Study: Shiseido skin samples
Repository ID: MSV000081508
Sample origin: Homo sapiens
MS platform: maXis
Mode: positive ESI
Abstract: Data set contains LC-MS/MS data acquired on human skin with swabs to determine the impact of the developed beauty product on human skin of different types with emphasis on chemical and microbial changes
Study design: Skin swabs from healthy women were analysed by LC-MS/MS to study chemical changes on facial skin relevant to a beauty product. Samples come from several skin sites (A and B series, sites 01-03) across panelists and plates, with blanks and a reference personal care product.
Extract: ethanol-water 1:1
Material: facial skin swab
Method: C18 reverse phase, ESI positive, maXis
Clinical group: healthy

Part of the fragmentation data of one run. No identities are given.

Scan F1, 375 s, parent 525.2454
M/Z	rel_int
243.160	69
245.152	63
288.194	92
331.212	212
332.887	65
359.223	66
401.265	147
445.274	177
445.300	115
446.280	112
503.237	81
508.507	78
519.293	71
525.243	999

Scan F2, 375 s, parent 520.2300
M/Z	rel_int
257.102	291
272.963	279
275.117	677
294.129	237
497.212	999
498.201	414
498.507	246
499.206	514
507.493	372
508.011	491
515.226	377
516.226	306
517.360	256
518.218	314

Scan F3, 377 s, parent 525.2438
M/Z	rel_int
227.201	162
228.208	218
230.131	148
233.068	152
293.895	153
295.134	135
303.907	142
405.839	168
430.369	134
496.305	153
505.997	145
515.214	138
522.638	144
525.242	999

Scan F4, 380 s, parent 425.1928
M/Z	rel_int
174.939	153
192.951	95
210.955	180
228.966	78
233.899	48
242.905	47
275.168	46
337.926	55
362.733	45
389.165	225
390.168	51
398.181	46
407.176	999
408.184	211

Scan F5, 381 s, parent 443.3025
M/Z	rel_int
135.106	43
228.959	45
253.910	104
263.078	37
351.327	49
407.186	207
408.187	66
409.179	55
422.046	37
425.187	460
426.196	101
426.843	48
436.211	42
443.298	999

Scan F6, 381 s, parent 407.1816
M/Z	rel_int
174.941	98
188.912	103
192.950	105
232.943	162
233.928	99
293.903	86
315.857	95
337.145	121
386.909	137
389.173	260
396.369	93
396.856	99
397.032	88
407.178	999

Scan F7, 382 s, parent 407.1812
M/Z	rel_int
95.094	90
155.030	100
174.938	131
187.908	98
210.962	258
228.971	136
232.939	118
311.195	144
357.145	150
389.163	248
389.197	85
390.176	197
393.165	190
407.182	999

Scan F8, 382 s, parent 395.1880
M/Z	rel_int
207.052	37
211.147	37
246.081	45
259.081	41
284.007	55
287.156	43
309.279	447
309.379	52
338.346	74
361.203	68
379.179	53
393.157	118
393.213	85
395.183	999

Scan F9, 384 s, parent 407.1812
M/Z	rel_int
174.939	246
210.957	175
219.156	168
223.933	131
232.932	146
263.912	156
283.196	154
357.135	196
362.340	173
375.143	205
377.039	199
388.888	182
393.161	265
407.181	999

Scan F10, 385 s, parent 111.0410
M/Z	rel_int
90.526	349
91.028	240
99.009	278
99.515	324
99.532	294
100.509	49
108.541	999

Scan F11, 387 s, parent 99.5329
M/Z	rel_int
79.001	131
88.024	999
89.015	193
90.863	51
97.029	202

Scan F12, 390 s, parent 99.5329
M/Z	rel_int
79.018	409
87.007	158
88.025	229
97.030	999

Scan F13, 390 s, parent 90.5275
M/Z	rel_int
80.019	464
81.518	500
88.024	999

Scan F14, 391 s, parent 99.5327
M/Z	rel_int
88.025	999
91.057	210
93.118	161
97.029	477

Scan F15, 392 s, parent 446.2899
M/Z	rel_int
133.091	42
177.116	114
213.116	42
269.911	49
272.949	45
289.862	37
351.203	71
394.822	42
395.136	37
424.216	47
443.271	90
443.782	136
444.284	68
446.285	999

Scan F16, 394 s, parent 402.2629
M/Z	rel_int
85.096	65
97.101	59
100.129	79
190.045	63
239.233	60
272.914	82
301.095	58
303.104	58
313.934	79
365.166	63
385.179	99
399.754	98
400.254	205
402.260	999

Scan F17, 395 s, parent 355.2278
M/Z	rel_int
152.061	72
189.076	45
205.089	46
227.100	39
233.068	41
246.161	41
251.083	58
266.951	37
271.928	60
277.090	50
307.192	42
321.116	100
333.210	85
355.225	999

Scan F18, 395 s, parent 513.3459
M/Z	rel_int
177.115	709
196.181	847
255.235	999
333.212	724
340.892	811
360.834	803
363.245	709
385.178	796
401.050	890
403.089	738
433.187	753
483.483	745
495.379	717
508.521	702

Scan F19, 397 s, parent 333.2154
M/Z	rel_int
147.064	87
163.031	59
175.073	62
207.062	55
221.085	54
233.069	133
234.071	53
268.948	53
289.185	58
304.905	62
311.208	68
311.897	87
321.123	58
333.212	999

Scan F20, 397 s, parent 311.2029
M/Z	rel_int
181.041	227
189.044	319
205.092	765
207.057	640
210.057	220
226.900	231
227.110	355
233.068	402
251.080	433
267.174	317
277.095	999
279.184	357
289.184	505
301.908	281

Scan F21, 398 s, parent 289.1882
M/Z	rel_int
121.048	70
161.060	42
189.038	67
207.045	37
230.928	35
233.071	53
233.732	32
251.082	53
265.149	50
267.169	130
277.095	86
285.176	30
287.206	60
289.184	999

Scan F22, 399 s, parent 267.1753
M/Z	rel_int
161.068	999
183.077	883
185.906	477
187.026	293
197.126	511
207.059	545
232.089	263
233.077	432
245.098	372
247.018	409
249.935	349
250.941	360
251.081	477
254.935	376

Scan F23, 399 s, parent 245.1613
M/Z	rel_int
152.064	46
161.064	198
167.024	46
189.045	39
199.928	45
202.124	76
207.054	124
208.051	69
211.130	88
223.146	116
232.152	92
233.065	44
237.221	44
245.158	999

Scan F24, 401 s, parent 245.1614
M/Z	rel_int
82.982	283
100.993	232
149.012	310
167.021	262
169.158	241
174.114	376
203.142	370
211.130	584
212.149	433
221.145	259
223.144	460
233.067	238
239.081	235
245.160	999

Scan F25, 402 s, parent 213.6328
M/Z	rel_int
127.054	111
131.000	460
131.020	390
149.132	416
167.026	999
176.928	45
190.984	119
193.114	438
202.122	479
203.130	531
204.251	141

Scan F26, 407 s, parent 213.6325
M/Z	rel_int
112.083	139
131.003	259
149.015	335
163.147	147
167.024	999
170.966	122
177.977	107
188.000	162
193.123	258
202.118	166
212.118	177

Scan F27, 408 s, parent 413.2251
M/Z	rel_int
132.101	397
207.092	419
237.222	430
252.923	401
258.142	387
293.189	328
310.368	354
311.191	999
312.189	408
326.857	306
329.202	912
366.049	572
405.241	372
406.370	328

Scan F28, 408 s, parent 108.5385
M/Z	rel_int
79.016	176
88.025	666
97.030	999
100.035	237

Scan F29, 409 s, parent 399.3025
M/Z	rel_int
252.954	211
291.896	156
292.902	142
301.905	168
304.283	143
311.295	999
311.900	163
312.909	160
339.269	603
358.070	146
372.695	184
388.194	127
397.308	221
399.299	399

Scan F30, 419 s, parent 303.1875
M/Z	rel_int
177.155	18
199.132	39
261.143	29
267.160	107
268.171	19
269.189	39
269.237	50
275.024	18
281.056	38
285.170	295
285.257	29
303.183	999

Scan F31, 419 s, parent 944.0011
M/Z	rel_int
243.140	73
395.488	99
418.944	103
467.842	75
584.710	75
596.765	99
629.061	73
753.713	71
757.442	70
814.448	71
843.635	100
897.924	104
908.616	79
943.996	999

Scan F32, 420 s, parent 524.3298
M/Z	rel_int
133.088	169
173.103	117
277.096	97
281.248	91
283.269	125
310.913	94
349.873	78
453.191	88
511.019	92
521.340	83
521.804	86
522.345	103
522.552	82
524.325	999

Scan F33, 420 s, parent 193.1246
M/Z	rel_int
131.973	304
156.962	411
174.971	999
175.147	219
176.981	461

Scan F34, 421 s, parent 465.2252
M/Z	rel_int
255.230	236
269.177	181
271.192	445
287.187	525
289.209	544
295.866	194
315.022	189
315.218	314
341.391	189
359.247	358
383.327	316
385.265	418
403.273	999
404.277	222

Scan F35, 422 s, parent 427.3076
M/Z	rel_int
133.085	97
151.096	104
229.106	72
265.253	98
281.892	79
287.058	74
325.218	149
343.213	94
347.318	276
370.042	105
381.236	89
408.025	77
424.914	164
427.306	999

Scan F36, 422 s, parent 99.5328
M/Z	rel_int
79.018	652
88.025	999
91.028	230
97.027	697

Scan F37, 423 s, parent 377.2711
M/Z	rel_int
136.013	124
194.114	146
246.868	136
298.920	116
312.882	133
343.059	118
354.949	148
356.891	146
357.280	108
358.874	158
359.253	132
375.255	98
375.347	116
377.272	999

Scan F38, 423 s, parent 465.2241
M/Z	rel_int
233.071	103
269.179	116
271.202	126
289.208	165
315.219	114
359.244	137
360.250	115
383.308	118
384.301	98
385.264	162
400.769	106
403.274	197
446.854	156
465.218	999

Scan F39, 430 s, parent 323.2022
M/Z	rel_int
141.131	705
141.958	159
145.022	634
189.040	539
227.115	690
229.101	999
259.081	555
277.085	349
311.102	713
311.192	595

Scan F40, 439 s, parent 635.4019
M/Z	rel_int
89.063	29
161.146	29
221.148	37
262.123	28
283.266	121
284.267	40
307.273	41
611.332	27
616.136	30
624.422	34
632.387	28
632.917	71
633.453	206
635.397	999

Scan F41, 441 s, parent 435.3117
M/Z	rel_int
133.088	19
151.104	18
161.120	15
177.110	15
239.144	83
241.254	16
252.951	20
263.163	17
281.823	25
329.306	36
378.845	18
417.303	13
419.226	16
435.308	999

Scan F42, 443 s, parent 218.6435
M/Z	rel_int
90.976	285
96.093	216
167.021	530
175.951	272
200.931	703
217.101	999

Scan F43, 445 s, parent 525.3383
M/Z	rel_int
264.171	40
506.803	40
508.490	32
522.294	58
522.822	31
523.361	999
525.337	128

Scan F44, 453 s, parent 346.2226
M/Z	rel_int
119.086	114
183.080	246
189.043	107
205.089	115
213.083	135
227.104	325
228.112	125
233.072	110
240.923	116
283.265	405
291.919	140
295.110	109
303.110	110
346.220	999

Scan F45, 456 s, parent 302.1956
M/Z	rel_int
153.068	385
183.082	372
233.067	414
236.103	252
251.047	246
251.081	259
251.107	262
254.074	243
255.206	256
260.090	230
266.962	243
277.096	999
281.066	391
283.909	249

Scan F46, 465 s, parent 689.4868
M/Z	rel_int
89.053	14
307.108	14
339.298	15
356.265	16
405.222	29
406.219	15
459.821	15
493.311	18
553.315	15
606.777	21
617.868	12
622.726	12
650.737	13
689.479	999

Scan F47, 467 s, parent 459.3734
M/Z	rel_int
127.111	311
135.110	188
236.197	159
281.224	220
305.193	141
309.277	999
310.290	291
327.149	159
376.214	291
388.261	217
411.290	206
425.937	153
443.377	232
444.736	256

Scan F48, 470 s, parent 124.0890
M/Z	rel_int
84.083	101
124.087	999

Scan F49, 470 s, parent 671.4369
M/Z	rel_int
133.091	118
155.100	143
297.280	97
299.280	93
312.300	135
359.161	91
456.341	112
480.796	99
503.331	91
555.780	93
575.031	89
588.778	91
669.464	185
671.428	999

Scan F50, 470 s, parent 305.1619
M/Z	rel_int
107.049	73
224.100	67
239.240	49
264.890	35
279.907	28
288.133	66
303.230	78
303.274	69
305.159	999

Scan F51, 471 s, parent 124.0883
M/Z	rel_int
123.092	292
124.039	34
124.086	999

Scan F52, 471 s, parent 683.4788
M/Z	rel_int
175.095	28
241.090	34
297.282	68
375.204	61
406.227	29
428.857	43
440.734	41
474.375	33
489.225	29
618.724	48
620.732	33
669.505	30
680.441	33
683.471	999

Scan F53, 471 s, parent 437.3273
M/Z	rel_int
100.121	87
149.136	96
194.938	94
209.089	107
272.815	125
316.243	88
320.857	68
338.868	68
347.165	71
349.872	86
356.893	89
390.859	80
398.829	79
437.323	999

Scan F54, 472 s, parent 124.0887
M/Z	rel_int
123.092	146
123.657	17
124.036	71
124.087	999

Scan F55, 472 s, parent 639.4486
M/Z	rel_int
179.131	38
206.006	38
297.281	100
298.281	93
311.294	100
312.295	44
327.206	57
345.318	39
447.834	41
449.319	52
467.232	44
471.293	49
507.774	47
639.445	999

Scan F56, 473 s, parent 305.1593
M/Z	rel_int
98.981	75
195.006	27
305.157	999

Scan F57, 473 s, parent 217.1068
M/Z	rel_int
173.106	201
200.922	172
217.105	999

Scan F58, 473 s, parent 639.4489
M/Z	rel_int
133.086	72
193.041	68
291.151	87
331.862	66
357.329	123
360.848	101
361.875	69
372.795	91
407.226	80
510.703	66
623.860	69
636.382	109
637.461	106
639.446	999

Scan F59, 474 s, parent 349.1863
M/Z	rel_int
141.069	208
201.186	129
282.815	68
294.844	143
313.282	71
331.305	125
331.341	141
331.863	82
333.309	139
347.198	86
349.186	999

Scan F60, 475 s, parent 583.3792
M/Z	rel_int
103.073	976
257.244	795
268.997	568
331.869	999
382.833	806
408.197	874
409.843	829
427.802	795
476.784	749
517.737	931
545.331	579
549.773	874
580.352	704
581.238	806
